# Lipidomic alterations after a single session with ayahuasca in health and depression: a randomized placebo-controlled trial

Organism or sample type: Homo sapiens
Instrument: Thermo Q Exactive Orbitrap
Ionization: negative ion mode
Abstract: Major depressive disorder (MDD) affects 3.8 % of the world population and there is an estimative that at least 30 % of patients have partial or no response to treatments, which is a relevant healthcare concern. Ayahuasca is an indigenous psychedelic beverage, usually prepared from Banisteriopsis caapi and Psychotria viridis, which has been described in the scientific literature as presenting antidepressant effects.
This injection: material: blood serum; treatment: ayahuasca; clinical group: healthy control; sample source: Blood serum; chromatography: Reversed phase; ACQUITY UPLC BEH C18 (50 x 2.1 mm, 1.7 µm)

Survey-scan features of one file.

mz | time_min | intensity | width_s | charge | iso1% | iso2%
312.973 | 11.04 | 2.2e5 | 8 | - | - | -
224.993 | 11.05 | 2.8e5 | 4 | - | - | -
257.212 | 11.05 | 2.3e5 | 4 | - | - | -
266.152 | 11.05 | 2.0e5 | 6 | - | - | -
228.045 | 11.06 | 2.7e5 | 15 | - | - | -
591.572 | 11.06 | 2.6e5 | 4 | - | - | -
789.770 | 11.06 | 2.6e5 | 8 | - | - | -
437.026 | 11.06 | 2.0e5 | 8 | - | - | -
253.217 | 11.07 | 3.2e5 | 41 | - | - | -
301.129 | 11.07 | 2.9e5 | 6 | - | - | -
889.513 | 11.07 | 2.6e5 | 7 | - | - | -
676.292 | 11.07 | 2.2e5 | 9 | - | - | -
919.569 | 11.07 | 2.2e5 | 7 | - | - | -
199.134 | 11.07 | 2.0e5 | 8 | - | - | -
796.512 | 11.09 | 2.9e5 | 4 | - | - | -
487.291 | 11.09 | 2.6e5 | 14 | - | - | -
351.221 | 11.10 | 4.6e5 | 62 | - | - | -
473.279 | 11.10 | 3.1e5 | 19 | - | - | -
1042.529 | 11.11 | 3.3e5 | 14 | - | - | -
301.011 | 11.11 | 2.8e5 | 47 | - | - | -
327.145 | 11.11 | 2.7e5 | 8 | - | - | -
135.045 | 11.11 | 2.6e5 | 10 | - | - | -
359.208 | 11.11 | 2.6e5 | 19 | - | - | -
417.250 | 11.11 | 2.4e5 | 8 | - | - | -
213.113 | 11.11 | 2.4e5 | 11 | - | - | -
585.331 | 11.11 | 2.2e5 | 3 | - | - | -
313.130 | 11.11 | 1.8e5 | 6 | - | - | -
776.575 | 11.12 | 4.5e5 | 4 | - | - | -
875.571 | 11.12 | 3.9e5 | 14 | - | - | -
517.301 | 11.12 | 2.7e5 | 16 | - | - | -
489.191 | 11.12 | 2.5e5 | 12 | - | - | -
300.081 | 11.12 | 2.4e5 | 6 | - | - | -
453.289 | 11.12 | 1.7e5 | 5 | - | - | -
389.291 | 11.12 | 1.7e5 | 6 | - | - | -
840.575 | 11.13 | 3.9e5 | 8 | - | - | -
464.016 | 11.13 | 3.2e5 | 91 | - | - | -
401.182 | 11.13 | 1.9e5 | 9 | - | - | -
377.967 | 11.14 | 2.8e5 | 29 | - | - | -
740.523 | 11.14 | 2.1e5 | 7 | - | - | -
457.245 | 11.14 | 2.1e5 | 5 | - | - | -
914.559 | 11.16 | 4.3e5 | 16 | - | - | -
1004.555 | 11.16 | 4.1e5 | 12 | 1 | 67 | -
702.597 | 11.16 | 3.5e5 | 17 | - | - | -
196.994 | 11.16 | 2.3e5 | 4 | - | - | -
266.152 | 11.16 | 2.2e5 | 4 | - | - | -
675.291 | 11.17 | 3.7e5 | 18 | - | - | -
457.281 | 11.17 | 2.7e5 | 17 | - | - | -
394.174 | 11.17 | 1.7e5 | 9 | - | - | -
937.595 | 11.18 | 3.7e5 | 14 | - | - | -
982.562 | 11.18 | 3.5e5 | 12 | - | - | -
433.208 | 11.18 | 2.8e5 | 25 | - | - | -
403.270 | 11.18 | 2.4e5 | 4 | - | - | -
173.118 | 11.19 | 2.6e5 | 20 | - | - | -
877.530 | 11.19 | 2.6e5 | 14 | - | - | -
329.234 | 11.19 | 2.5e5 | 9 | - | - | -
253.143 | 11.19 | 2.2e5 | 9 | - | - | -
291.008 | 11.19 | 2.0e5 | 8 | - | - | -
1003.553 | 11.21 | 4.6e5 | 14 | - | - | -
925.577 | 11.21 | 4.1e5 | 16 | 1 | 64 | -
881.622 | 11.21 | 3.5e5 | 17 | 1 | 76 | -
876.574 | 11.21 | 3.2e5 | 5 | - | - | -
375.239 | 11.21 | 2.4e5 | 12 | - | - | -
475.291 | 11.21 | 1.9e5 | 5 | - | - | -
1003.606 | 11.22 | 3.0e5 | 14 | - | - | -
1075.592 | 11.22 | 2.8e5 | 16 | - | - | -
101.061 | 11.22 | 2.5e5 | 99 | - | - | -
831.817 | 11.22 | 2.5e5 | 8 | - | - | -
807.621 | 11.22 | 2.3e5 | 15 | - | - | -
501.307 | 11.22 | 2.0e5 | 11 | - | - | -
963.550 | 11.23 | 3.2e5 | 12 | - | - | -
333.192 | 11.23 | 2.5e5 | 7 | - | - | -
419.265 | 11.23 | 2.3e5 | 7 | - | - | -
116.929 | 11.23 | 2.3e5 | 7 | - | - | -
849.632 | 11.24 | 3.8e5 | 14 | - | - | -
905.586 | 11.24 | 3.8e5 | 11 | - | - | -
764.524 | 11.24 | 3.5e5 | 11 | - | - | -
385.187 | 11.24 | 2.5e5 | 13 | - | - | -
202.997 | 11.24 | 2.5e5 | 3 | - | - | -
465.987 | 11.24 | 2.3e5 | 29 | - | - | -
257.052 | 11.24 | 2.3e5 | 6 | - | - | -
1008.583 | 11.24 | 1.9e5 | 9 | - | - | -
394.977 | 11.25 | 4.4e5 | 34 | - | - | -
747.582 | 11.25 | 3.4e5 | 18 | - | - | -
287.150 | 11.25 | 2.4e5 | 5 | - | - | -
327.190 | 11.25 | 2.2e5 | 9 | - | - | -
199.046 | 11.27 | 4.7e5 | 70 | - | - | -
363.203 | 11.27 | 4.2e5 | 21 | - | - | -
158.127 | 11.27 | 4.1e5 | 124 | - | - | -
621.002 | 11.27 | 3.5e5 | 35 | - | - | -
479.484 | 11.27 | 3.2e5 | 16 | - | - | -
977.921 | 11.27 | 2.8e5 | 17 | - | - | -
224.023 | 11.27 | 2.5e5 | 25 | - | - | -
873.587 | 11.27 | 2.5e5 | 9 | - | - | -
643.555 | 11.27 | 2.3e5 | 8 | - | - | -
494.502 | 11.27 | 2.0e5 | 8 | - | - | -
289.129 | 11.28 | 2.7e5 | 12 | - | - | -
417.250 | 11.28 | 2.5e5 | 3 | - | - | -
418.968 | 11.28 | 2.3e5 | 7 | - | - | -
125.097 | 11.28 | 2.2e5 | 10 | - | - | -
843.593 | 11.28 | 2.0e5 | 5 | - | - | -
961.552 | 11.29 | 4.5e5 | 10 | 1 | 85 | -
898.610 | 11.29 | 3.6e5 | 6 | - | - | -
447.271 | 11.29 | 3.0e5 | 42 | - | - | -
1112.571 | 11.29 | 3.0e5 | 4 | 1 | 105 | -
383.143 | 11.29 | 2.3e5 | 12 | - | - | -
212.129 | 11.29 | 2.3e5 | 9 | - | - | -
306.027 | 11.29 | 2.3e5 | 11 | - | - | -
187.134 | 11.29 | 2.3e5 | 9 | - | - | -
801.552 | 11.30 | 4.1e5 | 14 | - | - | -
802.810 | 11.30 | 3.8e5 | 6 | - | - | -
871.592 | 11.30 | 3.5e5 | 12 | 1 | 83 | -
355.011 | 11.30 | 2.8e5 | 15 | - | - | -
216.994 | 11.31 | 4.2e5 | 19 | - | - | -
302.999 | 11.31 | 3.8e5 | 43 | - | - | -
139.077 | 11.31 | 2.2e5 | 5 | - | - | -
874.589 | 11.31 | 2.2e5 | 9 | - | - | -
501.271 | 11.33 | 2.3e5 | 8 | - | - | -
448.997 | 11.33 | 1.9e5 | 12 | - | - | -
431.265 | 11.34 | 1.8e5 | 11 | - | - | -
843.854 | 11.35 | 3.5e5 | 9 | 1 | 68 | -
749.532 | 11.35 | 2.8e5 | 14 | - | - | -
453.395 | 11.35 | 2.3e5 | 9 | - | - | -
183.033 | 11.35 | 2.0e5 | 4 | - | - | -
782.592 | 11.36 | 3.6e5 | 12 | - | - | -
842.592 | 11.36 | 3.5e5 | 17 | - | - | -
419.240 | 11.36 | 3.0e5 | 27 | - | - | -
194.989 | 11.36 | 2.5e5 | 16 | - | - | -
357.228 | 11.36 | 2.5e5 | 17 | - | - | -
379.198 | 11.36 | 2.4e5 | 9 | - | - | -
806.619 | 11.37 | 4.4e5 | 16 | - | - | -
217.013 | 11.37 | 3.7e5 | 12 | - | - | -
469.029 | 11.37 | 3.4e5 | 61 | - | - | -
296.065 | 11.37 | 2.3e5 | 4 | - | - | -
561.327 | 11.37 | 2.0e5 | 9 | - | - | -
521.530 | 11.38 | 3.5e5 | 12 | - | - | -
266.152 | 11.38 | 3.4e5 | 11 | - | - | -
535.546 | 11.38 | 2.8e5 | 16 | - | - | -
457.999 | 11.38 | 2.5e5 | 20 | - | - | -
369.128 | 11.38 | 2.3e5 | 14 | - | - | -
140.972 | 11.38 | 2.0e5 | 13 | - | - | -
850.633 | 11.40 | 3.3e5 | 14 | - | - | -
350.948 | 11.40 | 3.3e5 | 72 | - | - | -
447.224 | 11.40 | 2.8e5 | 10 | - | - | -
540.346 | 11.40 | 2.4e5 | 9 | - | - | -
141.053 | 11.40 | 1.6e5 | 12 | - | - | -
885.901 | 11.41 | 2.6e5 | 8 | - | - | -
369.192 | 11.41 | 1.9e5 | 5 | - | - | -
451.211 | 11.42 | 2.1e5 | 9 | - | - | -
137.061 | 11.42 | 1.8e5 | 4 | - | - | -
150.002 | 11.43 | 2.2e5 | 11 | - | - | -
409.405 | 11.43 | 2.1e5 | 12 | - | - | -
432.951 | 11.44 | 2.1e5 | 17 | - | - | -
471.260 | 11.44 | 2.1e5 | 8 | - | - | -
217.088 | 11.44 | 1.8e5 | 16 | - | - | -
202.029 | 11.46 | 2.5e5 | 7 | - | - | -
355.176 | 11.46 | 1.9e5 | 4 | - | - | -
287.150 | 11.47 | 4.3e5 | 117 | - | - | -
676.705 | 11.47 | 3.9e5 | 6 | - | - | -
489.191 | 11.47 | 2.6e5 | 43 | - | - | -
341.137 | 11.47 | 2.2e5 | 9 | - | - | -
112.077 | 11.47 | 2.0e5 | 4 | - | - | -
443.228 | 11.47 | 1.9e5 | 6 | - | - | -
670.574 | 11.48 | 2.0e5 | 7 | - | - | -
165.067 | 11.48 | 1.8e5 | 9 | - | - | -
353.306 | 11.48 | 1.8e5 | 3 | - | - | -
141.062 | 11.48 | 1.7e5 | 9 | - | - | -
529.302 | 11.48 | 1.7e5 | 7 | - | - | -
224.993 | 11.48 | 1.5e5 | 7 | - | - | -
523.256 | 11.49 | 2.4e5 | 18 | - | - | -
385.223 | 11.49 | 2.2e5 | 18 | - | - | -
371.244 | 11.49 | 1.6e5 | 8 | - | - | -
703.734 | 11.50 | 4.1e5 | 6 | - | - | -
198.976 | 11.50 | 2.0e5 | 14 | - | - | -
187.010 | 11.52 | 2.6e5 | 6 | - | - | -
927.947 | 11.52 | 2.4e5 | 6 | - | - | -
396.147 | 11.52 | 2.2e5 | 9 | - | - | -
483.173 | 11.52 | 1.4e5 | 5 | - | - | -
461.276 | 11.53 | 2.2e5 | 12 | - | - | -
360.017 | 11.53 | 1.7e5 | 7 | - | - | -
717.749 | 11.54 | 4.6e5 | 7 | 1 | 54 | -
383.144 | 11.54 | 2.8e5 | 19 | - | - | -
170.911 | 11.54 | 2.5e5 | 16 | - | - | -
203.983 | 11.54 | 2.4e5 | 16 | - | - | -
197.082 | 11.54 | 2.2e5 | 6 | - | - | -
159.103 | 11.54 | 1.8e5 | 8 | - | - | -
126.905 | 11.54 | 1.6e5 | 6 | - | - | -
475.175 | 11.55 | 2.7e5 | 17 | - | - | -
477.325 | 11.55 | 2.2e5 | 14 | - | - | -
284.030 | 11.56 | 2.9e5 | 33 | - | - | -
358.962 | 11.56 | 2.9e5 | 71 | - | - | -
306.026 | 11.56 | 2.1e5 | 11 | - | - | -
495.225 | 11.56 | 2.0e5 | 14 | - | - | -
431.265 | 11.56 | 1.9e5 | 8 | - | - | -
847.652 | 11.58 | 3.1e5 | 17 | - | - | -
355.176 | 11.58 | 2.5e5 | 6 | - | - | -
311.150 | 11.58 | 2.5e5 | 10 | - | - | -
291.145 | 11.58 | 2.4e5 | 6 | - | - | -
206.155 | 11.58 | 1.8e5 | 9 | - | - | -
273.098 | 11.59 | 2.3e5 | 13 | - | - | -
216.989 | 11.59 | 1.5e5 | 5 | - | - | -
745.781 | 11.60 | 3.5e5 | 6 | - | - | -
283.119 | 11.60 | 2.5e5 | 6 | - | - | -
409.332 | 11.60 | 2.0e5 | 8 | - | - | -
408.190 | 11.61 | 3.5e5 | 99 | - | - | -
759.796 | 11.61 | 2.7e5 | 8 | - | - | -
227.054 | 11.61 | 2.3e5 | 22 | - | - | -
627.018 | 11.61 | 2.1e5 | 27 | - | - | -
427.307 | 11.61 | 2.0e5 | 6 | - | - | -
280.979 | 11.62 | 4.1e5 | 80 | - | - | -
264.160 | 11.62 | 2.8e5 | 10 | - | - | -
320.110 | 11.62 | 2.2e5 | 11 | - | - | -
144.111 | 11.62 | 2.1e5 | 11 | - | - | -
593.277 | 11.62 | 2.1e5 | 8 | - | - | -
381.374 | 11.64 | 3.9e5 | 71 | - | - | -
577.593 | 11.64 | 2.9e5 | 14 | - | - | -
367.285 | 11.64 | 2.6e5 | 27 | - | - | -
327.218 | 11.64 | 2.5e5 | 32 | - | - | -
379.198 | 11.64 | 2.3e5 | 16 | - | - | -
343.249 | 11.64 | 2.0e5 | 9 | - | - | -
243.196 | 11.64 | 1.9e5 | 6 | - | - | -
311.259 | 11.65 | 2.5e5 | 22 | - | - | -
253.108 | 11.65 | 2.5e5 | 24 | - | - | -
141.092 | 11.65 | 2.4e5 | 6 | - | - | -
318.995 | 11.65 | 2.2e5 | 12 | - | - | -
195.103 | 11.65 | 1.8e5 | 9 | - | - | -
217.014 | 11.66 | 3.8e5 | 15 | - | - | -
141.022 | 11.66 | 3.1e5 | 21 | - | - | -
469.158 | 11.66 | 3.1e5 | 11 | - | - | -
297.135 | 11.66 | 2.7e5 | 16 | - | - | -
359.244 | 11.66 | 2.7e5 | 13 | - | - | -
347.208 | 11.66 | 2.3e5 | 13 | - | - | -
135.045 | 11.66 | 2.2e5 | 16 | - | - | -
281.175 | 11.66 | 2.2e5 | 13 | - | - | -
352.213 | 11.66 | 2.0e5 | 6 | - | - | -
787.827 | 11.67 | 3.1e5 | 8 | - | - | -
591.608 | 11.67 | 2.1e5 | 11 | - | - | -
450.198 | 11.67 | 2.0e5 | 6 | - | - | -
377.967 | 11.67 | 2.0e5 | 10 | - | - | -
515.322 | 11.67 | 1.7e5 | 6 | - | - | -
397.162 | 11.68 | 2.3e5 | 7 | - | - | -
150.002 | 11.68 | 2.1e5 | 4 | - | - | -
231.124 | 11.68 | 1.9e5 | 11 | - | - | -
371.171 | 11.70 | 4.3e5 | 64 | - | - | -
125.043 | 11.70 | 2.8e5 | 103 | - | - | -
315.254 | 11.70 | 2.5e5 | 11 | - | - | -
365.236 | 11.70 | 2.4e5 | 7 | - | - | -
801.842 | 11.70 | 2.4e5 | 9 | - | - | -
187.010 | 11.70 | 2.2e5 | 6 | - | - | -
186.031 | 11.70 | 1.8e5 | 9 | - | - | -
305.161 | 11.71 | 4.5e5 | 74 | - | - | -
173.082 | 11.71 | 3.7e5 | 116 | - | - | -
209.067 | 11.71 | 2.3e5 | 32 | - | - | -
194.989 | 11.71 | 2.1e5 | 6 | - | - | -
131.071 | 11.71 | 2.1e5 | 22 | - | - | -
208.016 | 11.71 | 2.0e5 | 11 | - | - | -
413.327 | 11.71 | 1.8e5 | 9 | - | - | -
329.197 | 11.72 | 2.9e5 | 40 | - | - | -
141.012 | 11.72 | 2.4e5 | 14 | - | - | -
267.233 | 11.72 | 1.9e5 | 9 | - | - | -
323.169 | 11.72 | 1.8e5 | 8 | - | - | -
375.239 | 11.73 | 4.0e5 | 68 | - | - | -
531.282 | 11.73 | 3.6e5 | 55 | - | - | -
169.051 | 11.73 | 1.9e5 | 17 | - | - | -
517.301 | 11.74 | 3.2e5 | 74 | - | - | -
382.341 | 11.74 | 2.2e5 | 16 | - | - | -
275.114 | 11.74 | 2.1e5 | 7 | - | - | -
313.202 | 11.74 | 1.8e5 | 7 | - | - | -
429.213 | 11.76 | 4.3e5 | 89 | - | - | -
473.279 | 11.76 | 3.8e5 | 43 | - | - | -
549.525 | 11.76 | 3.1e5 | 60 | - | - | -
491.249 | 11.76 | 2.8e5 | 22 | - | - | -
203.092 | 11.76 | 2.4e5 | 12 | - | - | -
233.103 | 11.76 | 2.2e5 | 9 | - | - | -
424.388 | 11.76 | 2.2e5 | 11 | - | - | -
443.301 | 11.76 | 1.7e5 | 8 | - | - | -
214.109 | 11.77 | 2.9e5 | 66 | - | - | -
829.874 | 11.77 | 2.3e5 | 6 | - | - | -
291.145 | 11.77 | 2.2e5 | 17 | - | - | -
389.218 | 11.78 | 4.2e5 | 70 | - | - | -
471.260 | 11.78 | 2.8e5 | 22 | - | - | -
387.166 | 11.79 | 3.2e5 | 89 | - | - | -
271.155 | 11.79 | 2.7e5 | 47 | - | - | -
387.239 | 11.79 | 2.6e5 | 19 | - | - | -
187.061 | 11.79 | 2.5e5 | 20 | - | - | -
264.161 | 11.79 | 2.2e5 | 15 | - | - | -
450.198 | 11.79 | 2.2e5 | 5 | - | - | -
371.244 | 11.79 | 1.9e5 | 25 | - | - | -
415.197 | 11.80 | 4.3e5 | 45 | - | - | -
241.181 | 11.80 | 4.1e5 | 73 | - | - | -
294.179 | 11.80 | 3.7e5 | 81 | - | - | -
445.208 | 11.80 | 3.0e5 | 79 | - | - | -
231.124 | 11.80 | 2.6e5 | 48 | - | - | -
351.252 | 11.80 | 2.6e5 | 42 | - | - | -
309.111 | 11.80 | 2.1e5 | 29 | - | - | -
213.113 | 11.82 | 4.0e5 | 77 | - | - | -
206.995 | 11.82 | 3.5e5 | 102 | - | - | -
418.215 | 11.82 | 2.7e5 | 28 | - | - | -
355.176 | 11.82 | 2.5e5 | 30 | - | - | -
149.061 | 11.82 | 2.0e5 | 12 | - | - | -
270.216 | 11.82 | 1.9e5 | 6 | - | - | -
684.598 | 11.83 | 4.3e5 | 50 | - | - | -
211.098 | 11.83 | 3.8e5 | 34 | - | - | -
137.061 | 11.83 | 2.5e5 | 26 | - | - | -
437.195 | 11.83 | 2.2e5 | 5 | - | - | -
465.986 | 11.83 | 1.9e5 | 6 | - | - | -
339.158 | 11.83 | 1.8e5 | 6 | - | - | -
427.197 | 11.83 | 1.7e5 | 5 | - | - | -
371.208 | 11.84 | 4.3e5 | 76 | - | - | -
309.205 | 11.84 | 3.7e5 | 100 | - | - | -
377.218 | 11.84 | 3.4e5 | 10 | - | - | -
461.276 | 11.84 | 3.3e5 | 48 | - | - | -
457.281 | 11.84 | 3.0e5 | 76 | - | - | -
381.169 | 11.84 | 2.7e5 | 25 | - | - | -
383.317 | 11.84 | 2.4e5 | 25 | - | - | -
479.323 | 11.84 | 2.3e5 | 16 | - | - | -
355.153 | 11.84 | 2.2e5 | 10 | - | - | -
475.175 | 11.84 | 2.2e5 | 9 | - | - | -
306.026 | 11.84 | 2.0e5 | 8 | - | - | -
192.139 | 11.85 | 4.4e5 | 92 | - | - | -
313.129 | 11.85 | 3.5e5 | 86 | - | - | -
399.203 | 11.85 | 3.5e5 | 77 | - | - | -
141.023 | 11.85 | 3.2e5 | 15 | - | - | -
285.171 | 11.85 | 3.2e5 | 96 | - | - | -
459.224 | 11.85 | 2.6e5 | 52 | - | - | -
112.077 | 11.85 | 2.6e5 | 24 | - | - | -
413.254 | 11.85 | 2.2e5 | 9 | - | - | -
383.207 | 11.85 | 2.0e5 | 6 | - | - | -
353.270 | 11.85 | 1.9e5 | 10 | - | - | -
413.327 | 11.85 | 1.7e5 | 12 | - | - | -
341.306 | 11.85 | 1.7e5 | 6 | - | - | -
391.198 | 11.86 | 3.4e5 | 96 | - | - | -
283.118 | 11.86 | 2.6e5 | 37 | - | - | -
178.978 | 11.86 | 2.4e5 | 24 | - | - | -
357.156 | 11.86 | 2.3e5 | 5 | - | - | -
217.014 | 11.88 | 3.6e5 | 11 | - | - | -
267.124 | 11.88 | 3.0e5 | 59 | - | - | -
355.285 | 11.88 | 2.9e5 | 45 | - | - | -
431.265 | 11.88 | 2.6e5 | 38 | - | - | -
396.147 | 11.88 | 2.1e5 | 18 | - | - | -
461.312 | 11.88 | 2.1e5 | 12 | - | - | -
144.111 | 11.88 | 1.9e5 | 4 | - | - | -
153.092 | 11.89 | 3.4e5 | 111 | - | - | -
494.224 | 11.89 | 2.6e5 | 11 | - | - | -
247.119 | 11.89 | 2.2e5 | 4 | - | - | -
668.602 | 11.89 | 2.0e5 | 14 | - | - | -
451.452 | 11.89 | 1.7e5 | 6 | - | - | -
403.234 | 11.90 | 4.5e5 | 65 | - | - | -
187.098 | 11.90 | 4.5e5 | 102 | - | - | -
239.129 | 11.90 | 4.5e5 | 80 | - | - | -
178.124 | 11.90 | 4.4e5 | 63 | - | - | -
303.181 | 11.90 | 3.9e5 | 70 | - | - | -
183.103 | 11.90 | 3.5e5 | 102 | - | - | -
487.291 | 11.90 | 3.4e5 | 70 | - | - | -
325.201 | 11.90 | 3.3e5 | 77 | - | - | -
373.223 | 11.90 | 3.3e5 | 98 | - | - | -
311.127 | 11.90 | 2.7e5 | 9 | - | - | -
424.388 | 11.90 | 2.3e5 | 8 | - | - | -
197.082 | 11.90 | 2.1e5 | 14 | - | - | -
387.275 | 11.90 | 2.1e5 | 27 | - | - | -
373.151 | 11.90 | 1.9e5 | 9 | - | - | -
411.311 | 11.90 | 1.8e5 | 4 | - | - | -
301.011 | 11.90 | 1.7e5 | 5 | - | - | -
287.187 | 11.91 | 3.9e5 | 72 | - | - | -
383.280 | 11.91 | 3.7e5 | 88 | - | - | -
299.223 | 11.91 | 3.5e5 | 71 | - | - | -
269.176 | 11.91 | 3.3e5 | 94 | - | - | -
271.192 | 11.91 | 3.3e5 | 117 | - | - | -
213.077 | 11.91 | 2.7e5 | 8 | - | - | -
621.001 | 11.91 | 2.6e5 | 27 | - | - | -
517.265 | 11.91 | 2.6e5 | 33 | - | - | -
399.275 | 11.91 | 2.1e5 | 7 | - | - | -
351.158 | 11.91 | 1.9e5 | 4 | - | - | -
503.286 | 11.92 | 4.0e5 | 79 | - | - | -
670.574 | 11.92 | 3.5e5 | 33 | - | - | -
359.244 | 11.92 | 3.0e5 | 61 | - | - | -
450.198 | 11.92 | 2.7e5 | 19 | - | - | -
391.234 | 11.92 | 2.7e5 | 9 | - | - | -
461.240 | 11.94 | 4.4e5 | 83 | - | - | -
311.223 | 11.94 | 2.8e5 | 50 | - | - | -
341.207 | 11.94 | 2.6e5 | 6 | - | - | -
431.192 | 11.94 | 2.5e5 | 23 | - | - | -
166.087 | 11.94 | 2.3e5 | 19 | - | - | -
515.322 | 11.94 | 2.2e5 | 4 | - | - | -
427.234 | 11.94 | 2.1e5 | 6 | - | - | -
353.216 | 11.94 | 1.8e5 | 5 | - | - | -
353.306 | 11.95 | 2.9e5 | 60 | - | - | -
509.353 | 11.95 | 2.8e5 | 40 | - | - | -
533.296 | 11.95 | 2.6e5 | 12 | - | - | -
261.134 | 11.96 | 3.2e5 | 51 | - | - | -
341.160 | 11.96 | 2.7e5 | 71 | - | - | -
495.225 | 11.96 | 2.2e5 | 17 | - | - | -
355.153 | 11.96 | 1.9e5 | 7 | - | - | -
345.192 | 11.97 | 3.7e5 | 100 | - | - | -
429.249 | 11.97 | 3.3e5 | 99 | - | - | -
409.405 | 11.97 | 3.1e5 | 49 | - | - | -
523.256 | 11.97 | 2.7e5 | 12 | - | - | -
317.124 | 11.97 | 2.7e5 | 29 | - | - | -
229.038 | 11.97 | 2.3e5 | 9 | - | - | -
241.072 | 11.97 | 2.1e5 | 9 | - | - | -
300.145 | 11.97 | 1.6e5 | 10 | - | - | -
